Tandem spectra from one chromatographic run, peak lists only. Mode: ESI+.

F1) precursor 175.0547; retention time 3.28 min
Main peaks (above 15% of base peak): m/z 118.024	130.027	131.022	132.029	133.014	145.040	146.048	147.056	148.040	175.055

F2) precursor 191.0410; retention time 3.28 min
Main peaks (above 15% of base peak): m/z 91.008	110.029	132.020	134.020	136.039	138.028	146.025	147.031	163.043	164.038

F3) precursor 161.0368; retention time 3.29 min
Main peaks (above 15% of base peak): m/z 98.928	120.040	131.021	133.038	134.021	161.038
Other peaks (below 15%): m/z 93.982	106.021	117.014	132.031

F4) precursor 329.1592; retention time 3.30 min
Main peaks (above 15% of base peak): m/z 123.005	137.023	147.008	149.023	161.028	213.066	249.104	293.132	327.156	329.159

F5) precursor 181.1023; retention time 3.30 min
Main peaks (above 15% of base peak): m/z 111.012	123.015	125.031	137.033	138.039	151.051	152.059	181.104
Other peaks (below 15%): m/z 97.029	110.005

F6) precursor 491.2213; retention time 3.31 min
Main peaks (above 15% of base peak): m/z 147.008	195.058	213.063	293.135	294.138	311.149	329.159	330.163
Other peaks (below 15%): m/z 312.151	331.174

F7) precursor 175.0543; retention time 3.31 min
Main peaks (above 15% of base peak): m/z 107.017	130.027	132.031	133.014	145.040	146.048	147.054	148.038	160.040	175.055

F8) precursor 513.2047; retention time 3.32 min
Main peaks (above 15% of base peak): m/z 195.059	510.239	511.199	513.206
Other peaks (below 15%): m/z 86.048	120.039	183.120	196.063	510.206	511.291

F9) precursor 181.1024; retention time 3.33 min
Main peaks (above 15% of base peak): m/z 111.013	137.034	152.058	181.103
Other peaks (below 15%): m/z 83.012	123.015	125.031	151.050	165.057	166.076

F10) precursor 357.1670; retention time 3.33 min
Main peaks (above 15% of base peak): m/z 86.048	95.998	120.040	129.025	137.021	146.024	166.054	197.100	355.153	357.168

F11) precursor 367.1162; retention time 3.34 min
Main peaks (above 15% of base peak): m/z 135.006	163.006	188.041
Other peaks (below 15%): m/z 116.992	144.992	146.023	159.057	164.009	191.042	365.168

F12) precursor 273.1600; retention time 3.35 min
Main peaks (above 15% of base peak): m/z 130.010	148.041	195.060	216.075	228.077	232.073	244.072	256.076	258.056	271.088

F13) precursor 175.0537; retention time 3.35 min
Main peaks (above 15% of base peak): m/z 118.024	130.025	131.021	132.031	133.014	145.040	146.048	148.039	160.040	175.055

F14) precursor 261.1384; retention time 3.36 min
Main peaks (above 15% of base peak): m/z 86.049	98.930	105.025	112.992	116.944	120.040	188.113	202.059
Other peaks (below 15%): m/z 174.061	214.060

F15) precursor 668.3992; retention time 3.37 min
Main peaks (above 15% of base peak): m/z 86.048	284.107	312.102	397.199	398.199	425.196	426.199	538.284	539.286	666.304

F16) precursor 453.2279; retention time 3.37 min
Main peaks (above 15% of base peak): m/z 86.048	110.028	195.058	197.100	227.090
Other peaks (below 15%): m/z 156.043	163.006	198.120	225.099	363.188

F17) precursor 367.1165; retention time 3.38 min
Main peaks (above 15% of base peak): m/z 135.005	163.006	188.038	365.136
Other peaks (below 15%): m/z 80.983	120.039	136.040	137.023	278.101	365.173

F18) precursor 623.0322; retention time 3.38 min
Main peaks (above 15% of base peak): m/z 393.958	475.987	477.983	540.002	558.013	623.033
Other peaks (below 15%): m/z 331.940	415.962	455.980	541.004

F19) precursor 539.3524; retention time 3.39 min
Main peaks (above 15% of base peak): m/z 86.048	268.145	296.142	381.238	409.235
Other peaks (below 15%): m/z 199.153	227.151	297.146	382.242	410.239

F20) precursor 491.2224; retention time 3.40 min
Main peaks (above 15% of base peak): m/z 147.008	293.136	311.148	329.160	330.163
Other peaks (below 15%): m/z 148.012	195.058	249.105	267.118	312.150

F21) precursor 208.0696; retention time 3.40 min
Main peaks (above 15% of base peak): m/z 94.018	108.001	122.020	132.042	134.020	134.058	162.021	162.057	180.071	190.057

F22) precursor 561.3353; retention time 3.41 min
Main peaks (above 15% of base peak): m/z 561.335
Other peaks (below 15%): m/z 195.058	197.101	207.085	233.104	244.107	245.105	295.151	392.209	559.243

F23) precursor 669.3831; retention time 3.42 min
Main peaks (above 15% of base peak): m/z 86.048	245.163	312.102	397.198	398.201	425.194	426.199	538.283
Other peaks (below 15%): m/z 241.059	284.104

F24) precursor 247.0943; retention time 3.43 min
Main peaks (above 15% of base peak): m/z 135.054	215.055	229.072	230.079	245.105
Other peaks (below 15%): m/z 80.984	137.019	202.059	203.084	213.074

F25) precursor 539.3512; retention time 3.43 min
Main peaks (above 15% of base peak): m/z 86.048	195.059	199.153	268.144	296.142	381.239	409.235
Other peaks (below 15%): m/z 297.145	410.236	537.226

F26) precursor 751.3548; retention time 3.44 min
Main peaks (above 15% of base peak): m/z 751.356
Other peaks (below 15%): m/z 127.000	145.014	247.095	248.099	449.157	748.340	748.424	749.297	749.431

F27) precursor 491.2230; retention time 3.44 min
Main peaks (above 15% of base peak): m/z 120.039	147.008	195.059	207.086	219.124	293.136	311.149	329.159	330.162
Other peaks (below 15%): m/z 172.076

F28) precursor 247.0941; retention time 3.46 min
Main peaks (above 15% of base peak): m/z 174.058	175.058	187.055	188.071	201.073	213.075	215.056	229.073	230.079	245.105

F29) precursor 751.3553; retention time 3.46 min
Main peaks (above 15% of base peak): m/z 751.357
Other peaks (below 15%): m/z 86.048	163.006	247.095	248.101	748.323	748.364	748.413	749.321	749.397

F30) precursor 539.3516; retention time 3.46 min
Main peaks (above 15% of base peak): m/z 86.048	199.153	245.164	268.145	296.144	381.240	409.235
Other peaks (below 15%): m/z 155.047	195.058	227.152

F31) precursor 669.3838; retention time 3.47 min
Main peaks (above 15% of base peak): m/z 86.048	163.004	312.103	338.193	397.198	409.236	425.196	426.200	538.287	667.289

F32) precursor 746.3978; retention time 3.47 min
Main peaks (above 15% of base peak): m/z 85.016	126.999	145.013	195.058	229.084	247.095	248.100	744.423
Other peaks (below 15%): m/z 743.343	744.368

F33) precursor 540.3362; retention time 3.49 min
Main peaks (above 15% of base peak): m/z 86.048	245.164	296.143
Other peaks (below 15%): m/z 155.047	183.047	199.153	227.151	268.145	381.238	409.236

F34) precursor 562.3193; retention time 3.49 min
Main peaks (above 15% of base peak): m/z 336.139	449.230	562.320
Other peaks (below 15%): m/z 195.059	207.085	245.090	290.130	403.220	431.216	450.233

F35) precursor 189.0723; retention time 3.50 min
Main peaks (above 15% of base peak): m/z 118.024	121.035	145.040	146.026	146.048	147.034	159.058	161.072	162.055	189.072

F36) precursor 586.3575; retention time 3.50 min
Main peaks (above 15% of base peak): m/z 86.048	120.041	183.118	195.059	211.117	217.108	229.130	245.105	358.200
Other peaks (below 15%): m/z 246.107

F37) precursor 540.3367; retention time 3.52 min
Main peaks (above 15% of base peak): m/z 86.048	195.060	245.163	296.143
Other peaks (below 15%): m/z 183.046	199.153	227.151	268.146	381.239	409.233

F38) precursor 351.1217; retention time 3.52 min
Main peaks (above 15% of base peak): m/z 119.008	147.008	280.115
Other peaks (below 15%): m/z 80.984	120.040	148.010	195.059	248.113	349.140	349.175

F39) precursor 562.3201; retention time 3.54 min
Main peaks (above 15% of base peak): m/z 195.059	207.087	245.090	336.140	449.232	450.232	562.320
Other peaks (below 15%): m/z 177.024	560.215	560.272

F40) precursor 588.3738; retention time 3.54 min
Main peaks (above 15% of base peak): m/z 86.048	120.040	183.118	211.119	217.108	229.131	245.105	358.200	585.263	586.268

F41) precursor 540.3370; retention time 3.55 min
Main peaks (above 15% of base peak): m/z 86.048	195.059	245.162	268.145	296.143	381.239
Other peaks (below 15%): m/z 199.153	409.234	538.220	538.252

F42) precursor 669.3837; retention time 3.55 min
Main peaks (above 15% of base peak): m/z 86.048	195.060	245.164	284.105	312.103	397.198	398.200	425.196	426.196	538.284

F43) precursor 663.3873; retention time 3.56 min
Main peaks (above 15% of base peak): m/z 194.087	663.389
Other peaks (below 15%): m/z 86.048	142.049	166.089	183.118	195.057	228.145	313.174	660.291

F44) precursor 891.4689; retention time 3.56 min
Main peaks (above 15% of base peak): m/z 227.078	372.177	407.182	408.168	889.545
Other peaks (below 15%): m/z 86.049	390.156	409.171	485.272	562.321

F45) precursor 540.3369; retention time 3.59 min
Main peaks (above 15% of base peak): m/z 86.048	195.059	199.154	207.085	245.164	268.145	296.143	381.239
Other peaks (below 15%): m/z 226.094	409.236

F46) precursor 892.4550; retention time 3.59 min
Main peaks (above 15% of base peak): m/z 227.079	372.179	407.182	408.168	409.170	889.547	890.552
Other peaks (below 15%): m/z 120.039	485.270	562.319

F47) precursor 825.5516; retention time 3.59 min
Main peaks (above 15% of base peak): m/z 86.048	183.118	211.117	310.197	393.240	411.250	492.313	581.364	823.380	825.550

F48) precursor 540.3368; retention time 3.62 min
Main peaks (above 15% of base peak): m/z 86.048	195.059	199.152	245.164	296.144	381.238
Other peaks (below 15%): m/z 183.045	207.084	268.145	409.234

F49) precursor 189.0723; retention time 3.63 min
Main peaks (above 15% of base peak): m/z 107.017	121.035	130.026	132.031	145.039	146.047	147.032	147.053	161.073	189.073

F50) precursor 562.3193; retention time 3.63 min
Main peaks (above 15% of base peak): m/z 191.041	195.058	267.112	336.136	449.230	562.323
Other peaks (below 15%): m/z 86.048	233.106	450.234	560.220

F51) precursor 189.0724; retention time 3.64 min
Main peaks (above 15% of base peak): m/z 95.003	131.022	132.030	145.040	146.047	147.054	189.073
Other peaks (below 15%): m/z 107.015	121.034	147.032

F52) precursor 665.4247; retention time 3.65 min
Main peaks (above 15% of base peak): m/z 86.048	95.999	215.114	310.197	338.193	423.288	451.285	452.288	550.355	663.386

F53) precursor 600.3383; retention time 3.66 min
Main peaks (above 15% of base peak): m/z 86.048	116.029	120.039	195.057	372.180
Other peaks (below 15%): m/z 121.043	197.101	229.131	598.210	598.276

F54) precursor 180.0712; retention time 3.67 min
Main peaks (above 15% of base peak): m/z 133.013	147.032	162.059	180.071
Other peaks (below 15%): m/z 118.024	124.036	134.020	146.025	148.037	149.048

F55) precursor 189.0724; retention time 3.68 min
Main peaks (above 15% of base peak): m/z 95.002	118.024	131.021	132.032	145.039	146.048	147.031	147.057	174.047	189.072

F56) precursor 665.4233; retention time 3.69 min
Main peaks (above 15% of base peak): m/z 86.048	95.999	166.090	194.090	195.058	229.130	338.194	423.287	451.284	663.382

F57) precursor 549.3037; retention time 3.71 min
Main peaks (above 15% of base peak): m/z 85.016	126.999	195.059	229.083	239.157	247.096	285.166
Other peaks (below 15%): m/z 84.980	103.031	248.101

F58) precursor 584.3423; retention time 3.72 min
Main peaks (above 15% of base peak): m/z 85.016	126.999	145.014	195.058	229.081	239.156	247.095	285.167	581.262	582.278

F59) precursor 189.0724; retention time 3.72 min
Main peaks (above 15% of base peak): m/z 107.015	132.031	145.041	146.047	147.031	147.056	159.058	189.073
Other peaks (below 15%): m/z 131.022	146.025

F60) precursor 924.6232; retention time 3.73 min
Main peaks (above 15% of base peak): m/z 310.195	409.270	492.315	510.321	589.300	591.385	609.399	680.438	793.522	924.622

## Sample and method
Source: Pseudomonas fluorescens
Acquired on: impact HD
Study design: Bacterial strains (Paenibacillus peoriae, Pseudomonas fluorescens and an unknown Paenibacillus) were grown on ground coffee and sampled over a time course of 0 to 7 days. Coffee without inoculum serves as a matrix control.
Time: day 7
Extract: 50% methanol in water
Material: ground coffee culture extract
Data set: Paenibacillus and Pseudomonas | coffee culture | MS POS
